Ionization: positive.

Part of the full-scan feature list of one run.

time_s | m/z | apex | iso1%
437 | 147.967 | 8.1e0 | -
437 | 156.986 | 7.2e0 | -
437 | 101.506 | 5.1e0 | -
437 | 929.159 | 2.0e0 | -
438 | 144.978 | 5.1e0 | -
438 | 100.014 | 6.1e0 | -
439 | 115.965 | 1.9e1 | -
439 | 110.520 | 6.1e0 | -
439 | 155.974 | 3.0e0 | -
439 | 111.987 | 2.0e1 | -
439 | 102.014 | 1.2e1 | -
440 | 100.509 | 1.7e1 | -
440 | 142.972 | 9.1e0 | -
441 | 117.934 | 1.6e1 | -
441 | 153.986 | 5.1e0 | -
441 | 102.507 | 4.1e0 | -
441 | 161.965 | 3.0e0 | -
441 | 101.008 | 3.0e0 | -
442 | 169.980 | 2.0e1 | -
442 | 112.956 | 1.1e1 | -
442 | 401.192 | 1.1e1 | -
442 | 165.984 | 8.1e0 | -
442 | 151.945 | 3.0e0 | -
443 | 171.990 | 1.9e1 | -
443 | 231.058 | 1.0e1 | -
443 | 113.016 | 1.0e1 | -
444 | 143.960 | 1.9e1 | -
444 | 127.038 | 5.1e0 | -
444 | 110.018 | 3.1e1 | -
444 | 111.987 | 2.5e1 | -
445 | 111.519 | 1.3e1 | -
445 | 208.940 | 6.1e0 | -
445 | 139.990 | 1.6e1 | -
445 | 102.034 | 5.2e0 | -
445 | 204.973 | 5.1e0 | -
446 | 110.516 | 4.1e0 | -
446 | 111.984 | 2.7e1 | -
446 | 117.939 | 9.1e0 | -
446 | 112.514 | 6.1e0 | -
447 | 258.891 | 1.5e1 | -
447 | 131.974 | 4.1e0 | -
447 | 101.509 | 3.0e0 | -
448 | 100.510 | 1.8e1 | -
448 | 140.955 | 6.1e0 | -
449 | 109.027 | 3.0e0 | -
450 | 238.061 | 3.5e1 | -
450 | 283.064 | 3.4e1 | -
450 | 285.070 | 2.0e1 | -
450 | 105.073 | 5.1e0 | -
450 | 102.129 | 4.5e0 | -
450 | 158.002 | 1.9e1 | -
451 | 115.967 | 1.7e1 | -
451 | 114.972 | 9.1e0 | -
451 | 112.018 | 3.3e1 | -
452 | 154.995 | 1.5e1 | -
452 | 184.980 | 1.2e1 | -
452 | 102.507 | 5.1e0 | -
452 | 114.073 | 5.1e0 | -
453 | 143.957 | 1.3e1 | -
453 | 111.516 | 6.1e0 | -
453 | 110.521 | 4.9e0 | -
454 | 362.294 | 3.1e1 | -
454 | 147.120 | 2.8e1 | -
454 | 507.374 | 2.7e1 | -
454 | 167.145 | 1.9e1 | -
454 | 301.251 | 1.1e1 | -
454 | 107.086 | 9.1e0 | -
454 | 196.598 | 8.1e0 | -
454 | 177.131 | 4.2e1 | -
454 | 683.462 | 1.7e1 | -
454 | 133.108 | 1.4e1 | -
454 | 390.170 | 9.5e0 | -
454 | 161.135 | 8.1e0 | -
454 | 697.385 | 6.1e0 | -
455 | 115.963 | 1.2e1 | -
455 | 259.211 | 1.2e1 | -
455 | 183.146 | 5.1e0 | -
455 | 323.089 | 3.1e1 | -
455 | 151.114 | 1.3e1 | -
455 | 331.085 | 4.1e0 | -
455 | 216.105 | 3.0e0 | -
456 | 100.509 | 2.3e1 | -
457 | 141.961 | 4.0e1 | -
459 | 171.151 | 4.1e0 | -
459 | 133.102 | 2.2e1 | -
459 | 480.224 | 1.9e1 | -
460 | 162.139 | 3.7e1 | -
460 | 485.242 | 2.8e1 | -
460 | 135.117 | 2.6e1 | -
460 | 115.075 | 6.1e0 | -
460 | 137.130 | 2.4e1 | -
460 | 119.086 | 2.3e1 | -
461 | 310.093 | 1.2e1 | -
461 | 169.984 | 1.7e1 | -
461 | 143.959 | 1.3e1 | -
462 | 112.516 | 7.3e0 | -
463 | 139.989 | 1.6e1 | -
463 | 184.991 | 1.4e1 | -
463 | 140.997 | 9.8e0 | -
463 | 242.894 | 4.1e0 | -
464 | 159.967 | 1.6e1 | -
465 | 154.991 | 1.9e1 | -
465 | 147.959 | 3.0e0 | -
465 | 121.103 | 1.0e1 | -
465 | 113.013 | 1.0e1 | -
465 | 101.067 | 8.1e0 | -
466 | 369.019 | 5.1e0 | -
466 | 143.952 | 1.0e1 | -
467 | 114.973 | 8.1e0 | -
467 | 110.518 | 5.1e0 | -
468 | 139.991 | 1.5e1 | -
468 | 113.018 | 1.1e1 | -
468 | 155.970 | 5.1e0 | -
468 | 275.190 | 7.1e0 | -
468 | 129.959 | 3.0e0 | -
469 | 111.520 | 1.5e1 | -
469 | 116.976 | 4.6e0 | -
469 | 199.983 | 5.1e0 | -
470 | 145.932 | 1.4e1 | -
470 | 140.992 | 1.0e1 | -
470 | 102.126 | 4.1e0 | -
470 | 149.948 | 9.1e0 | -
470 | 172.987 | 4.1e0 | -
470 | 176.978 | 4.1e0 | -
471 | 313.896 | 3.0e0 | -
472 | 129.955 | 8.1e0 | -
472 | 125.992 | 2.2e0 | -
473 | 145.935 | 1.3e1 | -
473 | 208.949 | 6.1e0 | -
473 | 171.144 | 3.0e0 | -
474 | 639.246 | 3.7e1 | -
474 | 551.314 | 1.5e1 | -
474 | 158.004 | 1.9e1 | -
474 | 114.973 | 1.6e1 | -
474 | 311.134 | 4.1e0 | -
475 | 531.303 | 2.1e1 | -
475 | 156.975 | 1.3e1 | -
475 | 137.960 | 5.1e0 | -
475 | 487.287 | 9.1e0 | -
475 | 176.968 | 8.6e0 | -
475 | 566.313 | 7.1e0 | -
475 | 140.957 | 6.1e0 | -
476 | 169.985 | 1.4e1 | -
476 | 485.282 | 1.0e1 | -
477 | 139.987 | 1.9e1 | -
477 | 130.005 | 7.1e0 | -
477 | 112.961 | 1.9e1 | -
478 | 172.000 | 2.1e1 | -
478 | 111.984 | 2.0e1 | -
478 | 149.957 | 1.1e1 | -
478 | 112.517 | 8.1e0 | -
479 | 111.523 | 1.1e1 | -
480 | 169.981 | 2.2e1 | -
480 | 184.982 | 1.2e1 | -
480 | 130.011 | 9.1e0 | -
480 | 257.222 | 8.1e0 | -
480 | 682.241 | 5.1e0 | -
480 | 143.035 | 3.0e0 | -
480 | 115.969 | 1.6e1 | -
480 | 102.126 | 3.0e0 | -
481 | 142.971 | 9.1e0 | -
481 | 102.513 | 3.0e0 | -
482 | 165.989 | 7.1e0 | -
483 | 110.018 | 2.8e1 | -
483 | 144.982 | 1.1e1 | -
483 | 102.017 | 5.1e0 | -
484 | 158.002 | 2.1e1 | -
484 | 182.974 | 1.5e1 | -
484 | 126.958 | 5.1e0 | -
485 | 141.959 | 4.3e1 | -
485 | 140.960 | 9.5e0 | -
485 | 124.956 | 8.1e0 | -
485 | 130.006 | 1.5e1 | -
486 | 101.070 | 5.2e0 | -
486 | 187.964 | 5.1e0 | -
487 | 100.507 | 2.2e1 | -
487 | 241.890 | 1.8e1 | -
487 | 117.960 | 1.0e1 | -
487 | 275.887 | 5.1e0 | -
488 | 154.989 | 1.8e1 | -
488 | 171.995 | 1.8e1 | -
488 | 112.959 | 1.5e1 | -
489 | 153.991 | 1.1e1 | -
489 | 208.941 | 7.1e0 | -
489 | 185.985 | 2.0e0 | -
490 | 165.984 | 8.1e0 | -
491 | 403.252 | 4.1e0 | -
492 | 113.015 | 9.1e0 | -
492 | 147.972 | 8.1e0 | -
493 | 112.960 | 1.7e1 | -
493 | 117.965 | 1.0e1 | -
493 | 126.962 | 4.2e0 | -
493 | 109.025 | 4.1e0 | -
493 | 163.985 | 3.0e0 | -
493 | 171.154 | 5.1e0 | -
494 | 258.879 | 8.1e0 | -
494 | 143.959 | 1.8e1 | -
494 | 169.975 | 1.8e1 | -
494 | 111.520 | 1.7e1 | -
495 | 156.964 | 1.6e1 | -
495 | 124.956 | 6.1e0 | -
496 | 159.964 | 1.9e1 | -
497 | 158.001 | 2.0e1 | -
497 | 100.013 | 6.1e0 | -
497 | 171.990 | 2.2e1 | -
497 | 154.991 | 1.8e1 | -
498 | 131.974 | 6.1e0 | -
498 | 184.985 | 1.6e1 | -
498 | 112.517 | 8.8e0 | -
498 | 165.985 | 7.1e0 | -
499 | 109.517 | 3.0e0 | -
499 | 111.522 | 1.4e1 | -
499 | 130.007 | 1.1e1 | -
499 | 171.147 | 4.1e0 | -
499 | 102.084 | 3.0e0 | -
500 | 139.989 | 2.3e1 | -
500 | 115.967 | 2.0e1 | -
500 | 193.161 | 5.1e0 | -
500 | 149.951 | 1.2e1 | -
500 | 213.901 | 5.1e0 | -
501 | 159.965 | 2.6e1 | -
501 | 117.964 | 7.1e0 | -
502 | 112.515 | 7.3e0 | -
503 | 113.018 | 8.9e0 | -
503 | 153.990 | 6.1e0 | -
503 | 143.964 | 1.4e1 | -
504 | 170.971 | 4.1e0 | -
504 | 169.980 | 1.9e1 | -
504 | 236.937 | 8.9e0 | -
504 | 116.972 | 4.1e0 | -
504 | 127.968 | 4.1e0 | -
505 | 100.509 | 2.8e1 | -
505 | 171.994 | 1.6e1 | -
506 | 143.958 | 1.3e1 | -
506 | 303.883 | 1.3e1 | -
507 | 141.000 | 1.1e1 | -
507 | 181.118 | 3.0e0 | -
507 | 145.937 | 1.6e1 | -
507 | 115.964 | 1.5e1 | -
507 | 101.506 | 7.1e0 | -
508 | 100.014 | 6.1e0 | -
508 | 102.036 | 4.9e0 | -
508 | 101.009 | 4.1e0 | -
508 | 236.943 | 1.2e1 | -
509 | 391.285 | 4.1e0 | -
509 | 100.509 | 2.6e1 | -
509 | 131.974 | 4.1e0 | -
510 | 100.010 | 8.1e0 | -
510 | 102.125 | 5.1e0 | -
510 | 199.987 | 7.1e0 | -
510 | 208.951 | 6.1e0 | -
510 | 142.973 | 6.1e0 | -
510 | 148.469 | 3.0e0 | -
511 | 114.972 | 1.4e1 | -
512 | 102.010 | 7.8e0 | -
513 | 110.019 | 3.1e1 | -
513 | 154.966 | 8.9e0 | -
513 | 117.931 | 8.1e0 | -
513 | 159.962 | 2.3e1 | -
513 | 113.013 | 8.1e0 | -
514 | 254.919 | 4.1e0 | -
514 | 171.998 | 1.7e1 | -
514 | 171.158 | 7.1e0 | -
515 | 116.969 | 5.1e0 | -
516 | 111.984 | 2.6e1 | -
516 | 102.014 | 7.5e0 | -
516 | 139.986 | 1.9e1 | -
516 | 112.523 | 1.1e1 | -
516 | 167.991 | 4.1e0 | -
518 | 108.965 | 3.0e0 | -
519 | 169.981 | 2.2e1 | -
519 | 129.953 | 3.0e0 | -
520 | 245.880 | 5.1e0 | -
520 | 112.958 | 1.8e1 | -
521 | 140.991 | 9.8e0 | -
521 | 147.936 | 3.0e0 | -
521 | 144.978 | 7.1e0 | -
522 | 158.006 | 2.4e1 | -
522 | 100.011 | 6.1e0 | -
523 | 110.519 | 8.1e0 | -
523 | 199.993 | 6.1e0 | -
523 | 101.010 | 5.0e0 | -
523 | 102.008 | 8.1e0 | -
524 | 258.888 | 1.8e1 | -
524 | 108.968 | 4.1e0 | -
525 | 139.991 | 1.9e1 | -
525 | 153.012 | 4.1e0 | -
526 | 100.965 | 2.1e0 | -
526 | 154.987 | 1.8e1 | -
526 | 137.988 | 6.1e0 | -
526 | 127.976 | 4.1e0 | -
527 | 160.974 | 4.1e0 | -
527 | 143.001 | 3.0e0 | -
527 | 113.016 | 1.0e1 | -
528 | 258.895 | 1.0e1 | -
528 | 153.987 | 7.5e0 | -
528 | 100.008 | 4.7e0 | -
528 | 241.884 | 2.3e1 | -
528 | 102.129 | 4.5e0 | -
529 | 182.982 | 1.4e1 | -
529 | 141.001 | 6.1e0 | -
531 | 111.522 | 1.4e1 | -
531 | 112.954 | 1.2e1 | -
531 | 109.023 | 4.1e0 | -
532 | 141.958 | 4.0e1 | -
532 | 115.967 | 2.4e1 | -
532 | 158.001 | 2.2e1 | -
532 | 113.015 | 1.2e1 | -
532 | 100.013 | 7.1e0 | -
532 | 169.975 | 1.4e1 | -
533 | 303.883 | 1.1e1 | -
533 | 117.936 | 7.1e0 | -
533 | 153.991 | 4.1e0 | -
534 | 159.966 | 1.8e1 | -
534 | 137.973 | 7.5e0 | -
534 | 112.971 | 1.4e1 | -
535 | 142.959 | 6.1e0 | -
535 | 111.984 | 1.9e1 | -
535 | 149.954 | 9.1e0 | -
535 | 114.074 | 5.1e0 | -
535 | 124.955 | 4.1e0 | -
536 | 111.965 | 4.1e0 | -
536 | 153.958 | 3.6e0 | -
536 | 154.993 | 2.3e1 | -
536 | 100.508 | 2.3e1 | -
536 | 258.890 | 1.4e1 | -
536 | 149.960 | 5.1e0 | -
537 | 112.520 | 1.1e1 | -
537 | 111.980 | 2.2e1 | -
537 | 112.959 | 1.6e1 | -
537 | 130.007 | 1.0e1 | -
537 | 113.023 | 7.4e0 | -
538 | 111.987 | 2.3e1 | -
538 | 101.069 | 6.1e0 | -
538 | 195.925 | 3.0e0 | -
538 | 303.873 | 9.0e0 | -
539 | 154.998 | 1.5e1 | -
539 | 100.013 | 8.1e0 | -
539 | 195.125 | 3.0e0 | -
540 | 171.150 | 3.0e0 | -
540 | 176.973 | 6.1e0 | -
541 | 156.996 | 7.2e0 | -
541 | 142.989 | 6.1e0 | -
542 | 419.234 | 3.2e1 | -
542 | 106.069 | 7.1e0 | -
542 | 440.107 | 4.7e0 | -
542 | 411.154 | 4.1e0 | -
542 | 267.127 | 4.1e1 | -
542 | 139.989 | 1.9e1 | -
542 | 369.174 | 1.9e1 | -
542 | 221.057 | 8.1e0 | -
542 | 147.070 | 5.1e0 | -
543 | 267.121 | 4.2e1 | -
543 | 121.067 | 3.3e1 | -
543 | 122.069 | 8.0e0 | -
543 | 140.959 | 7.1e0 | -
543 | 163.996 | 3.0e0 | -
543 | 158.003 | 1.8e1 | -
544 | 110.020 | 3.0e1 | -
544 | 169.984 | 1.7e1 | -
544 | 441.285 | 3.0e0 | -
544 | 102.136 | 3.0e0 | -
544 | 154.990 | 1.9e1 | -
544 | 143.042 | 5.1e0 | -
544 | 192.994 | 4.1e0 | -
545 | 171.989 | 1.6e1 | -
545 | 127.970 | 7.1e0 | -
545 | 165.988 | 6.7e0 | -
545 | 321.904 | 3.0e0 | -
545 | 419.228 | 2.8e1 | -
545 | 102.036 | 8.1e0 | -
546 | 115.965 | 2.1e1 | -
546 | 130.012 | 9.1e0 | -
546 | 125.967 | 3.0e0 | -
546 | 241.882 | 2.3e1 | -
546 | 114.970 | 1.3e1 | -
546 | 303.887 | 1.0e1 | -
546 | 129.962 | 5.1e0 | -
546 | 100.009 | 4.1e0 | -
547 | 112.961 | 1.6e1 | -
547 | 184.985 | 1.8e1 | -
547 | 117.963 | 7.1e0 | -
547 | 117.931 | 5.1e0 | -
547 | 101.508 | 4.1e0 | -
547 | 185.984 | 3.0e0 | -
547 | 389.803 | 3.0e0 | -
548 | 147.965 | 9.7e0 | -
548 | 149.953 | 5.1e0 | -
548 | 154.995 | 2.0e1 | -
548 | 112.517 | 1.0e1 | -
548 | 102.015 | 7.5e0 | -
548 | 268.133 | 5.1e0 | -
548 | 109.020 | 3.0e0 | -
549 | 113.018 | 1.2e1 | -
549 | 100.510 | 3.0e1 | -
549 | 169.978 | 1.6e1 | -
549 | 167.979 | 3.0e0 | -
550 | 475.255 | 1.0e1 | -
550 | 159.971 | 1.7e1 | -
550 | 145.930 | 1.2e1 | -
